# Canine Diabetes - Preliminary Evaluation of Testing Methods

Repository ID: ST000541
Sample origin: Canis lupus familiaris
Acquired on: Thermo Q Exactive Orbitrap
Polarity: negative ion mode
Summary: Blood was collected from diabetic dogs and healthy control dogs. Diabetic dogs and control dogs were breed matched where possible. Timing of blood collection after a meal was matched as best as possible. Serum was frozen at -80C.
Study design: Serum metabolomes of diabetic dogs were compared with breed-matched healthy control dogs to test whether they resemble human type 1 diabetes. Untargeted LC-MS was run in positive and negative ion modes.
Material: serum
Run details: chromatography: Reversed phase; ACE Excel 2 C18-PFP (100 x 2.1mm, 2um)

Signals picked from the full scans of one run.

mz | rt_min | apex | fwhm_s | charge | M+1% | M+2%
300.1275 | 8.89 | 9.6e4 | 2 | 1 | 19 | -
427.2335 | 8.89 | 1.2e5 | 2 | 1 | 30 | -
236.0927 | 8.89 | 3.3e5 | 2 | 1 | 12 | -
377.1452 | 8.89 | 8.6e4 | 3 | 1 | 16 | -
246.0881 | 8.89 | 8.4e4 | 2 | 1 | 17 | -
178.9489 | 8.90 | 1.1e5 | 105 | - | - | -
153.0193 | 8.90 | 2.1e5 | 6 | 1 | 7 | -
216.0699 | 8.90 | 9.3e4 | 2 | 1 | 13 | -
514.2841 | 8.92 | 1.2e5 | 2 | 1 | 25 | -
361.2231 | 8.92 | 2.0e5 | 3 | 1 | 20 | -
98.0245 | 8.92 | 8.5e4 | 15 | - | - | -
159.0663 | 8.93 | 3.7e5 | 2 | 1 | 8 | -
115.0764 | 8.93 | 3.4e5 | 2 | 1 | 6 | -
163.0401 | 8.93 | 2.4e5 | 2 | 1 | 9 | -
216.1240 | 8.94 | 8.2e4 | 2 | 1 | 15 | -
465.2339 | 8.96 | 8.6e4 | 2 | 1 | 29 | -
102.9566 | 8.97 | 5.0e5 | 88 | - | - | -
262.1116 | 8.99 | 8.3e4 | 2 | 1 | 14 | -
543.2809 | 8.99 | 3.1e5 | 2 | 1 | 31 | 6
185.0818 | 8.99 | 1.1e5 | 3 | 1 | 10 | -
231.1236 | 8.99 | 9.0e4 | 2 | 1 | 14 | -
310.9308 | 9.00 | 1.2e5 | 43 | - | - | -
361.2231 | 9.00 | 5.9e5 | 5 | 1 | 20 | 4
216.1239 | 9.01 | 2.2e5 | 2 | 1 | 11 | -
173.0820 | 9.01 | 9.2e4 | 4 | - | - | -
265.0749 | 9.01 | 7.9e4 | 3 | 1 | 11 | -
264.1240 | 9.03 | 8.9e4 | 2 | - | - | -
429.2118 | 9.04 | 9.9e4 | 6 | - | - | -
302.1430 | 9.05 | 2.3e5 | 2 | 1 | 17 | 4
176.0716 | 9.06 | 6.4e5 | 3 | 1 | 11 | -
232.9145 | 9.06 | 9.7e4 | 43 | - | - | -
244.0589 | 9.06 | 8.1e4 | 3 | 1 | 14 | -
157.0870 | 9.06 | 9.4e4 | 3 | 1 | 11 | -
199.0975 | 9.07 | 1.1e5 | 3 | 1 | 13 | -
224.0928 | 9.07 | 1.5e5 | 2 | 1 | 13 | -
317.1139 | 9.08 | 7.9e4 | 4 | 1 | 20 | -
302.1431 | 9.11 | 1.5e5 | 2 | 1 | 20 | -
656.3108 | 9.12 | 1.2e5 | 2 | 1 | 46 | 13
526.2477 | 9.12 | 1.1e5 | 2 | 1 | 36 | -
363.1661 | 9.13 | 1.3e5 | 2 | 1 | 21 | -
231.0773 | 9.15 | 4.0e5 | 2 | 1 | 13 | -
92.0250 | 9.15 | 1.4e5 | 17 | 1 | 7 | -
181.0540 | 9.17 | 2.4e5 | 4 | 1 | 8 | 4
212.0022 | 9.17 | 1.8e5 | 4 | - | - | -
541.2651 | 9.17 | 6.8e5 | 2 | 1 | 32 | 8
164.0354 | 9.17 | 3.4e5 | 2 | 1 | 9 | -
241.1082 | 9.17 | 7.8e4 | 2 | - | - | -
701.3681 | 9.18 | 1.1e5 | 2 | 1 | 43 | 13
319.1296 | 9.19 | 1.4e5 | 2 | 1 | 17 | -
375.0506 | 9.19 | 1.1e5 | 2 | 1 | 20 | -
303.0518 | 9.19 | 8.5e4 | 2 | 1 | 17 | 30
313.0805 | 9.19 | 5.0e5 | 2 | 1 | 15 | -
170.8709 | 9.19 | 1.3e5 | 9 | - | - | -
137.0482 | 9.20 | 9.3e4 | 2 | - | - | -
262.0148 | 9.20 | 7.9e4 | 3 | - | - | -
160.8421 | 9.20 | 5.4e5 | 6 | - | - | -
164.8361 | 9.20 | 1.5e5 | 6 | - | - | -
162.8391 | 9.20 | 5.0e5 | 5 | - | - | -
369.9912 | 9.21 | 2.0e5 | 4 | 1 | 16 | -
376.0081 | 9.21 | 1.5e5 | 3 | 1 | 15 | -
387.0753 | 9.21 | 2.8e5 | 3 | - | - | -
297.9920 | 9.21 | 2.7e5 | 4 | 1 | 12 | 35
92.0066 | 9.21 | 2.3e5 | 2 | - | - | -
96.9595 | 9.21 | 2.2e5 | 4 | - | - | -
243.1235 | 9.21 | 2.1e5 | 2 | 1 | 13 | -
503.0564 | 9.21 | 1.4e5 | 3 | 1 | 24 | 14
92.0249 | 9.21 | 1.3e5 | 1 | - | - | -
79.9565 | 9.21 | 1.0e5 | 4 | - | - | -
271.0499 | 9.21 | 1.6e5 | 2 | - | - | -
201.0227 | 9.22 | 1.5e5 | 4 | - | - | -
415.1972 | 9.22 | 1.5e5 | 2 | 1 | 21 | -
325.0114 | 9.22 | 1.0e5 | 4 | 1 | 17 | -
277.0669 | 9.22 | 8.4e4 | 2 | - | - | -
211.0070 | 9.22 | 1.7e5 | 3 | - | - | -
242.0393 | 9.22 | 1.7e5 | 4 | 1 | 4 | -
255.0000 | 9.22 | 1.4e5 | 6 | - | - | -
347.1245 | 9.23 | 1.0e5 | 2 | 1 | 23 | -
467.0892 | 9.23 | 2.3e5 | 2 | 1 | 22 | 4
302.0432 | 9.23 | 8.2e4 | 2 | - | - | -
334.0244 | 9.23 | 4.8e5 | 2 | 1 | 15 | -
409.1402 | 9.23 | 4.7e5 | 1 | 1 | 24 | 4
262.0255 | 9.23 | 4.5e5 | 2 | 1 | 12 | 31
431.1221 | 9.23 | 3.1e5 | 1 | 1 | 21 | -
289.0441 | 9.23 | 1.5e5 | 2 | 1 | 14 | -
402.0116 | 9.23 | 1.2e5 | 2 | 1 | 16 | -
158.0611 | 9.23 | 9.4e4 | 2 | - | - | -
512.2684 | 9.24 | 6.2e5 | 2 | 1 | 30 | -
340.0411 | 9.24 | 2.5e5 | 2 | 1 | 15 | -
514.2844 | 9.24 | 3.1e5 | 5 | 1 | 32 | 10
92.0066 | 9.25 | 2.1e5 | 6 | - | - | -
222.9739 | 9.25 | 3.3e5 | 10 | 1 | 8 | 10
216.0697 | 9.25 | 1.6e5 | 2 | - | - | -
215.0327 | 9.25 | 9.8e4 | 61 | - | - | -
218.9786 | 9.25 | 9.2e4 | 4 | - | - | -
159.1026 | 9.25 | 9.7e4 | 6 | - | - | -
145.0870 | 9.28 | 3.0e5 | 5 | 1 | 9 | -
541.2651 | 9.28 | 5.5e5 | 2 | 1 | 32 | 7
243.1235 | 9.29 | 1.3e5 | 2 | 1 | 12 | -
170.9443 | 9.29 | 8.3e4 | 44 | - | - | -
232.9946 | 9.30 | 1.2e5 | 4 | - | - | -
215.0020 | 9.30 | 1.0e5 | 8 | 1 | 9 | -
220.0978 | 9.30 | 8.5e4 | 2 | 1 | 12 | -
155.0714 | 9.30 | 1.2e5 | 4 | 1 | 9 | -
660.3421 | 9.31 | 1.4e5 | 2 | 1 | 35 | 13
177.0590 | 9.32 | 2.9e5 | 3 | 1 | 8 | -
88.9877 | 9.32 | 2.0e5 | 5 | - | - | -
407.2078 | 9.32 | 1.1e5 | 2 | 1 | 23 | -
206.9523 | 9.32 | 9.9e4 | 5 | - | - | -
259.1186 | 9.32 | 8.0e4 | 3 | - | - | -
92.0250 | 9.32 | 1.4e5 | 9 | - | - | -
193.0541 | 9.32 | 8.9e4 | 4 | 1 | 9 | -
530.2790 | 9.33 | 3.2e5 | 3 | 1 | 30 | 9
200.1291 | 9.34 | 1.6e5 | 3 | 1 | 10 | -
443.1921 | 9.34 | 2.3e5 | 2 | 1 | 25 | -
248.9894 | 9.34 | 1.7e5 | 3 | 1 | 12 | -
416.0307 | 9.34 | 1.3e5 | 2 | - | - | -
348.0433 | 9.35 | 4.9e5 | 2 | 1 | 16 | 5
276.0440 | 9.35 | 3.9e5 | 2 | 1 | 12 | 37
437.1784 | 9.35 | 3.7e5 | 2 | 1 | 25 | 9
354.0603 | 9.35 | 3.0e5 | 2 | 1 | 15 | 7
459.1604 | 9.35 | 2.4e5 | 2 | 1 | 23 | 11
254.0621 | 9.35 | 2.0e5 | 2 | 1 | 14 | 39
234.0801 | 9.35 | 1.6e5 | 2 | 1 | 11 | -
303.0630 | 9.35 | 1.1e5 | 2 | - | - | -
243.1236 | 9.35 | 2.4e5 | 2 | 1 | 16 | -
84.0447 | 9.35 | 2.4e5 | 2 | 1 | 3 | -
179.0712 | 9.35 | 1.8e5 | 2 | 1 | 11 | -
317.1136 | 9.35 | 7.8e4 | 2 | 1 | 24 | -
267.9919 | 9.36 | 1.4e5 | 15 | - | - | -
93.0075 | 9.36 | 9.7e4 | 32 | - | - | -
224.0022 | 9.36 | 8.2e4 | 15 | - | - | -
220.0986 | 9.37 | 8.9e4 | 2 | - | - | -
200.0927 | 9.38 | 2.4e5 | 4 | 1 | 11 | -
119.0498 | 9.38 | 1.7e5 | 5 | 1 | 7 | 7
266.9943 | 9.38 | 1.1e5 | 4 | - | - | -
283.0279 | 9.38 | 7.9e4 | 4 | 1 | 16 | -
411.0730 | 9.39 | 2.0e5 | 3 | 1 | 20 | 5
514.2840 | 9.40 | 4.4e5 | 3 | 1 | 30 | 7
336.6571 | 9.41 | 1.0e5 | 8 | 1 | 17 | -
429.2127 | 9.41 | 8.6e4 | 3 | 1 | 17 | -
217.1080 | 9.43 | 3.7e5 | 2 | 1 | 12 | -
510.2527 | 9.43 | 1.9e5 | 2 | 1 | 27 | -
197.0818 | 9.43 | 1.6e5 | 2 | 1 | 14 | -
417.2129 | 9.44 | 3.5e5 | 2 | 1 | 21 | -
250.1083 | 9.45 | 1.6e5 | 2 | 1 | 13 | -
214.1448 | 9.45 | 2.8e5 | 2 | 1 | 12 | -
151.0400 | 9.45 | 8.1e4 | 2 | - | - | -
104.9537 | 9.46 | 1.9e5 | 88 | - | - | -
447.2235 | 9.46 | 1.0e5 | 2 | 1 | 24 | -
228.9939 | 9.47 | 2.1e5 | 3 | 1 | 6 | -
491.2498 | 9.48 | 8.7e4 | 2 | 1 | 25 | -
343.2124 | 9.49 | 2.6e5 | 5 | 1 | 20 | -
419.2284 | 9.49 | 8.6e4 | 2 | 1 | 28 | -
539.2494 | 9.49 | 8.4e4 | 2 | 1 | 37 | -
227.0925 | 9.49 | 2.0e5 | 3 | 1 | 12 | -
411.2388 | 9.50 | 4.4e5 | 2 | 1 | 29 | 5
401.2098 | 9.50 | 1.8e5 | 2 | 1 | 23 | 31
385.1617 | 9.51 | 4.8e5 | 2 | 1 | 20 | -
417.1582 | 9.51 | 1.0e5 | 3 | 1 | 21 | -
431.1923 | 9.52 | 1.1e5 | 2 | 1 | 24 | -
676.3372 | 9.53 | 1.9e5 | 3 | 1 | 43 | 12
403.1609 | 9.53 | 1.6e5 | 2 | 1 | 24 | -
201.0227 | 9.53 | 1.1e5 | 5 | - | - | -
230.0835 | 9.54 | 1.4e5 | 4 | 1 | 18 | -
245.1393 | 9.55 | 1.2e5 | 2 | 1 | 14 | -
245.0123 | 9.55 | 8.1e4 | 4 | 1 | 14 | -
221.0277 | 9.56 | 4.5e5 | 5 | 1 | 13 | 5
221.0794 | 9.57 | 2.7e5 | 3 | 1 | 11 | -
197.9631 | 9.57 | 9.3e4 | 33 | - | - | -
362.6545 | 9.57 | 1.4e5 | 7 | 2 | 50 | -
243.1237 | 9.57 | 1.3e5 | 2 | 1 | 12 | -
248.9603 | 9.58 | 1.7e5 | 88 | - | - | -
129.9758 | 9.58 | 1.4e5 | 35 | - | - | -
157.0870 | 9.58 | 1.1e5 | 3 | 1 | 11 | -
225.0766 | 9.58 | 7.9e4 | 2 | 1 | 13 | -
514.2843 | 9.59 | 2.1e5 | 3 | 1 | 29 | 8
727.3564 | 9.59 | 8.7e4 | 4 | 1 | 49 | 18
409.2230 | 9.61 | 1.4e5 | 2 | 1 | 25 | -
399.1942 | 9.61 | 9.5e4 | 2 | 1 | 27 | 35
343.2124 | 9.63 | 1.1e5 | 2 | 1 | 21 | -
88.9877 | 9.64 | 2.7e5 | 3 | - | - | -
122.0362 | 9.64 | 8.5e4 | 2 | - | - | -
180.8996 | 9.65 | 1.1e5 | 104 | - | - | -
199.0070 | 9.66 | 3.6e5 | 5 | 1 | 8 | 6
419.2287 | 9.66 | 1.2e5 | 2 | 1 | 23 | -
189.1132 | 9.68 | 1.1e5 | 15 | - | - | -
167.1294 | 9.69 | 1.3e5 | 2 | - | - | -
227.0901 | 9.69 | 1.0e5 | 3 | - | - | -
237.1131 | 9.69 | 1.5e5 | 3 | 1 | 13 | -
422.1391 | 9.71 | 1.5e5 | 2 | 1 | 23 | -
335.6492 | 9.71 | 1.0e5 | 10 | 2 | 41 | -
252.0699 | 9.75 | 1.6e5 | 2 | 1 | 14 | -
171.1027 | 9.75 | 1.2e5 | 14 | 1 | 12 | -
119.9470 | 9.79 | 1.2e5 | 33 | - | - | -
700.3367 | 9.79 | 8.3e4 | 3 | 1 | 38 | 14
223.0951 | 9.80 | 3.3e5 | 2 | 1 | 11 | -
272.0961 | 9.80 | 1.3e5 | 3 | 1 | 14 | -
285.0654 | 9.80 | 8.6e4 | 2 | - | - | -
146.9661 | 9.80 | 8.6e4 | 33 | - | - | -
512.2684 | 9.81 | 1.5e5 | 3 | 1 | 35 | -
